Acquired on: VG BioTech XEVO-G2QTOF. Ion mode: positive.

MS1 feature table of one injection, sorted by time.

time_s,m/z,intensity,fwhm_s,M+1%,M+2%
321,443.279,9.2e2,2,-,-
321,687.337,6.7e2,1,47,-
321,533.234,6.3e2,1,-,-
321,490.286,6.3e2,3,-,-
321,1091.517,8.4e2,1,-,-
321,739.324,6.9e2,0,-,-
321,421.273,1.6e3,2,36,-
321,285.184,1.1e3,2,-,-
321,436.256,5.9e2,1,38,-
321,487.262,1.6e3,3,20,-
321,187.096,1.0e3,4,-,-
321,569.240,9.0e2,3,-,-
321,247.163,5.8e2,1,-,-
321,454.261,5.3e2,2,-,-
321,533.220,1.0e3,1,-,-
321,267.174,9.3e2,3,-,-
321,175.148,5.2e2,3,-,-
321,457.295,1.4e3,3,33,-
321,339.106,6.2e2,4,-,-
321,257.189,5.4e2,4,-,-
321,520.291,8.2e2,4,-,-
321,175.146,5.8e2,1,-,-
322,725.374,1.2e3,3,-,-
322,1187.493,5.6e2,1,-,-
322,255.210,6.4e2,1,-,-
322,201.163,6.0e2,5,-,-
322,435.253,1.7e3,3,-,-
322,453.263,1.6e3,4,-,-
322,1007.522,1.2e3,1,-,-
322,652.239,1.2e3,3,50,-
322,459.306,5.1e2,2,-,-
322,533.224,8.8e2,1,-,-
322,726.375,5.5e2,1,39,-
322,719.322,1.5e3,2,-,-
322,483.308,1.3e3,2,-,-
322,1089.495,1.0e3,1,-,-
322,203.179,9.5e2,2,-,-
322,609.292,6.3e2,2,47,-
322,605.375,6.1e2,1,-,-
322,342.153,6.1e2,2,-,-
322,467.228,8.9e2,2,-,-
322,740.323,5.6e2,1,-,-
322,444.319,5.6e2,0,-,-
322,548.322,1.7e3,4,-,-
322,314.137,1.2e3,2,-,-
322,173.133,5.1e2,1,-,-
323,221.190,8.8e2,3,-,-
323,265.157,8.5e2,1,-,-
323,489.294,8.4e2,1,-,-
323,267.170,5.6e2,1,-,-
323,605.368,1.1e3,1,-,-
323,408.301,7.9e2,1,-,-
323,158.961,7.0e2,2,-,-
323,442.300,6.9e2,1,-,-
323,501.318,5.8e2,1,-,-
323,552.240,5.5e2,2,40,-
323,578.296,5.5e2,1,-,-
323,785.434,5.1e2,1,-,-
323,203.177,9.2e2,3,-,-
323,408.290,5.6e2,1,-,-
323,587.351,5.6e2,1,-,-
323,329.247,1.7e3,1,-,-
323,719.316,1.2e3,1,-,-
323,311.238,8.6e2,2,-,-
323,444.324,5.4e2,1,-,-
323,623.379,5.9e2,2,-,-
323,273.221,7.7e2,2,-,-
323,329.251,1.2e3,1,-,-
323,483.316,9.6e2,1,47,-
323,608.278,7.2e2,1,-,-
323,203.181,7.1e2,1,-,-
323,725.384,5.3e2,2,-,-
323,584.236,1.1e3,1,57,-
323,426.309,8.0e2,1,35,-
324,549.211,1.2e3,1,-,-
324,269.225,7.0e2,3,-,-
324,235.169,5.1e2,2,-,-
324,1103.485,1.4e3,0,-,-
324,483.224,7.0e2,1,-,-
324,739.331,1.2e3,1,-,-
324,431.217,1.0e3,1,-,-
324,682.251,8.2e2,3,-,-
324,201.165,7.0e2,2,-,-
324,812.444,6.4e2,2,-,-
324,407.297,8.5e2,1,-,-
324,159.117,6.0e2,3,-,-
324,591.279,8.3e2,3,-,-
324,469.252,7.7e2,0,-,-
324,406.283,6.9e2,3,-,-
324,1252.649,6.1e2,2,29,-
324,549.203,1.3e3,1,-,-
324,285.220,1.2e3,3,19,-
324,127.039,7.3e2,3,-,-
325,255.211,1.7e3,3,24,-
325,558.291,7.3e2,2,-,-
325,253.199,6.7e2,1,-,-
325,471.269,6.6e2,1,-,-
325,1104.516,6.2e2,1,-,-
325,267.210,5.5e2,1,-,-
325,502.323,8.2e2,3,24,-
325,784.412,1.6e3,2,56,-
325,435.250,8.6e2,1,-,-
325,1313.574,7.9e2,1,77,-
325,215.183,8.1e2,1,-,-
325,1123.524,7.8e2,1,-,-
325,432.221,5.3e2,1,-,-
325,1120.557,6.5e2,2,-,-
325,459.312,1.1e3,3,-,-
325,709.305,8.3e2,2,33,-
325,770.395,6.5e2,1,-,-
325,409.164,5.8e2,1,-,-
325,690.368,8.0e2,1,-,-
325,273.222,7.2e2,3,-,-
325,231.049,7.2e2,2,-,-
325,1336.605,6.5e2,3,-,-
325,1165.460,6.4e2,1,-,-
325,1251.628,1.2e3,3,-,-
325,1049.468,8.3e2,1,-,-
325,281.156,7.5e2,0,-,-
325,534.221,7.2e2,3,-,-
325,567.216,6.7e2,1,-,-
325,1352.638,6.0e2,1,-,-
325,671.342,8.2e2,3,-,-
325,1336.640,7.0e2,2,-,-
325,1120.575,5.5e2,2,-,-
326,1331.580,5.2e2,3,97,-
326,1067.455,9.9e2,1,-,-
326,1023.525,9.0e2,0,-,-
326,1124.502,7.5e2,1,-,-
326,549.205,1.7e3,2,-,-
326,1335.619,1.4e3,1,-,-
326,750.385,7.5e2,2,-,-
326,1313.592,6.8e2,1,-,-
326,586.221,6.7e2,2,-,-
326,233.189,5.4e2,1,-,-
326,143.070,9.9e2,4,-,-
326,425.299,1.4e3,3,-,-
326,529.190,1.3e3,6,36,-
326,1371.624,6.8e2,1,-,-
326,283.203,6.4e2,2,-,-
326,1153.457,5.4e2,1,-,-
326,1152.468,6.0e2,1,-,-
326,409.169,9.6e2,3,-,-
326,1251.656,6.8e2,2,-,-
326,1050.452,6.3e2,2,-,-
326,439.277,5.9e2,1,-,-
326,1205.494,6.7e2,1,-,-
326,1101.542,5.2e2,2,-,-
326,1167.452,9.3e2,1,-,-
326,283.207,7.8e2,5,-,-
326,432.224,7.4e2,4,-,-
326,1371.594,5.4e2,3,-,-
327,1071.500,1.2e3,3,-,-
327,453.262,1.1e3,4,39,-
327,1351.644,6.4e2,1,-,-
327,1050.471,5.4e2,2,-,-
327,1147.434,5.1e2,2,-,-
327,1087.483,1.3e3,2,-,-
327,365.142,9.0e2,3,26,-
327,690.363,5.1e2,1,-,-
327,552.229,5.1e2,1,-,-
327,435.253,1.4e3,3,28,-
327,453.268,1.2e3,2,-,-
327,1049.453,9.7e2,3,-,-
327,459.307,8.0e2,1,-,-
327,1124.483,6.9e2,1,-,-
327,1493.571,6.1e2,2,-,-
327,95.085,5.9e2,5,-,-
327,737.327,5.9e2,1,-,-
327,300.169,5.6e2,4,-,-
327,417.245,5.3e2,2,-,-
327,1185.449,1.5e3,5,-,-
327,567.214,9.6e2,1,-,-
327,483.310,7.8e2,2,27,-
327,1024.532,7.3e2,3,47,-
327,1053.477,6.1e2,1,-,-
327,406.281,5.3e2,2,-,-
327,408.262,1.0e3,3,-,-
327,1041.526,9.6e2,2,-,-
327,1151.465,7.6e2,1,-,-
327,1170.469,5.5e2,1,-,-
327,471.274,5.5e2,1,-,-
327,1271.638,5.2e2,1,-,-
327,398.133,7.1e2,2,-,-
327,1151.443,5.4e2,1,-,-
327,487.260,1.4e3,3,-,-
327,547.256,1.1e3,3,-,-
327,1152.467,1.1e3,3,-,-
327,301.215,1.1e3,5,32,-
327,1106.491,6.8e2,3,-,-
327,432.232,6.2e2,1,-,-
327,1462.610,5.9e2,1,-,-
327,391.158,5.5e2,2,-,-
327,1202.953,7.2e2,3,-,-
327,1153.487,7.0e2,1,-,-
327,1493.545,6.8e2,1,-,-
327,1167.436,1.3e3,4,-,-
327,1453.102,5.2e2,3,-,-
328,305.248,1.6e3,4,-,-
328,1269.625,1.5e3,1,-,-
